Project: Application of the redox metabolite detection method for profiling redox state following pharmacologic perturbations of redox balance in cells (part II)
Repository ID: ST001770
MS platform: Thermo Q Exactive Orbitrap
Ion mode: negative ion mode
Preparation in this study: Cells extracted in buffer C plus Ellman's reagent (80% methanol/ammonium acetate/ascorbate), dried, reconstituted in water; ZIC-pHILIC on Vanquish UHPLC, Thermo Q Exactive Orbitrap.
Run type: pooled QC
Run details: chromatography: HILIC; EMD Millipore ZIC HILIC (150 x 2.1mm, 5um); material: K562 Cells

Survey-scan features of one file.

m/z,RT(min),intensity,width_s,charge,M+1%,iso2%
543.952,13.25,2.8e5,23,1,25,-
271.473,13.25,8.4e4,25,2,35,-
328.880,13.25,3.4e4,35,-,-,-
156.943,13.29,2.0e5,70,-,-,-
224.916,13.29,1.5e5,62,-,-,-
565.936,13.29,6.6e4,21,1,32,-
262.908,13.29,5.3e4,32,-,-,-
282.907,13.29,4.4e4,17,-,-,-
116.080,13.29,3.4e4,39,-,-,-
545.951,13.31,4.1e4,24,-,-,-
89.024,13.32,3.7e5,39,-,-,-
198.004,13.32,2.0e5,72,-,-,-
189.004,13.32,1.6e5,13,-,-,-
228.932,13.32,1.2e5,57,-,-,-
295.886,13.32,6.9e4,31,-,-,-
297.883,13.32,6.1e4,13,-,-,-
522.987,13.32,3.5e4,23,1,26,-
300.885,13.34,3.4e4,14,-,-,-
158.944,13.36,1.4e5,66,-,-,-
280.874,13.36,4.9e4,34,-,-,-
220.900,13.36,4.7e4,48,-,-,-
312.903,13.36,3.6e4,9,-,-,-
246.930,13.40,8.4e4,39,-,-,-
258.892,13.40,6.3e4,34,-,-,-
206.950,13.40,4.7e4,61,-,-,-
148.962,13.40,4.4e4,42,-,-,-
78.959,13.47,1.3e5,20,-,-,-
347.026,13.49,4.3e4,18,-,-,-
122.968,13.54,2.0e5,79,-,-,-
185.091,13.54,5.5e4,22,-,-,-
187.966,13.54,4.1e4,18,-,-,-
265.045,13.54,3.6e4,21,-,-,-
229.959,13.58,1.0e5,43,-,-,-
122.033,13.58,7.1e4,116,-,-,-
287.039,13.58,5.1e4,15,-,-,-
327.032,13.58,3.9e4,19,-,-,-
174.017,13.58,3.7e4,83,-,-,-
351.011,13.58,3.6e4,19,-,-,-
194.947,13.58,3.4e4,35,-,-,-
73.030,13.62,3.5e5,26,-,-,-
265.057,13.62,9.5e4,18,-,-,-
209.031,13.62,6.7e4,57,-,-,-
219.067,13.62,4.4e4,22,-,-,-
169.124,13.62,4.2e4,355,-,-,-
342.045,13.65,3.2e5,12,1,14,-
313.186,13.65,1.4e5,15,1,17,-
440.022,13.65,6.4e4,12,-,-,-
127.004,13.65,5.7e4,118,-,-,-
243.081,13.65,5.7e4,17,-,-,-
386.009,13.65,5.6e4,12,-,-,-
462.005,13.65,4.9e4,12,-,-,-
309.054,13.65,4.8e4,15,-,-,-
297.153,13.65,4.1e4,43,-,-,-
364.014,13.65,3.7e4,11,1,34,-
146.046,13.65,3.4e4,22,-,-,-
240.052,13.67,9.2e4,12,-,-,-
203.089,13.69,9.4e4,20,-,-,-
159.528,13.69,6.4e4,11,-,-,-
216.052,13.69,6.0e4,13,-,-,-
342.033,13.69,5.9e4,11,-,-,-
223.029,13.69,5.2e4,199,-,-,-
285.038,13.69,4.5e4,19,-,-,-
136.962,13.69,4.5e4,61,-,-,-
112.988,13.69,4.1e4,57,-,-,-
358.010,13.69,3.9e4,12,-,-,-
364.027,13.71,1.1e5,13,-,-,-
254.919,13.73,3.9e4,36,-,-,-
204.914,13.73,3.8e4,63,-,-,-
140.978,13.76,6.4e4,66,-,-,-
153.067,13.80,1.5e5,31,-,-,-
140.966,13.80,1.2e5,68,1,14,-
162.960,13.80,8.4e4,66,-,-,-
294.904,13.80,4.1e4,20,-,-,-
188.940,13.83,1.7e5,68,-,-,-
222.915,13.83,1.3e5,24,-,-,-
78.959,13.83,1.2e5,26,-,-,-
250.948,13.83,5.3e4,35,-,-,-
89.024,13.87,4.2e5,11,-,-,-
123.902,13.87,3.8e4,52,-,-,-
180.958,13.91,1.2e5,68,-,-,-
188.955,13.91,3.8e4,20,-,-,-
339.201,13.94,6.3e4,59,-,-,-
187.098,13.94,4.1e4,274,-,-,-
116.072,13.98,4.3e4,129,-,-,-
129.019,14.02,4.1e5,77,-,-,-
337.028,14.02,6.2e4,12,-,-,-
319.049,14.02,6.0e4,22,-,-,-
92.022,14.02,4.6e4,339,-,-,-
341.044,14.02,3.6e4,11,-,-,-
107.050,14.02,3.5e4,350,-,-,-
335.027,14.04,5.5e4,16,-,-,-
511.140,14.04,3.5e4,30,-,-,-
89.024,14.05,4.1e5,26,-,-,-
172.958,14.05,2.5e5,66,-,-,-
200.174,14.05,4.0e4,125,-,-,-
145.124,14.05,3.5e4,155,-,-,-
163.025,14.05,3.4e4,13,-,-,-
237.125,14.09,4.3e5,97,1,15,-
80.965,14.09,1.8e5,26,-,-,-
135.971,14.09,1.5e5,177,-,-,-
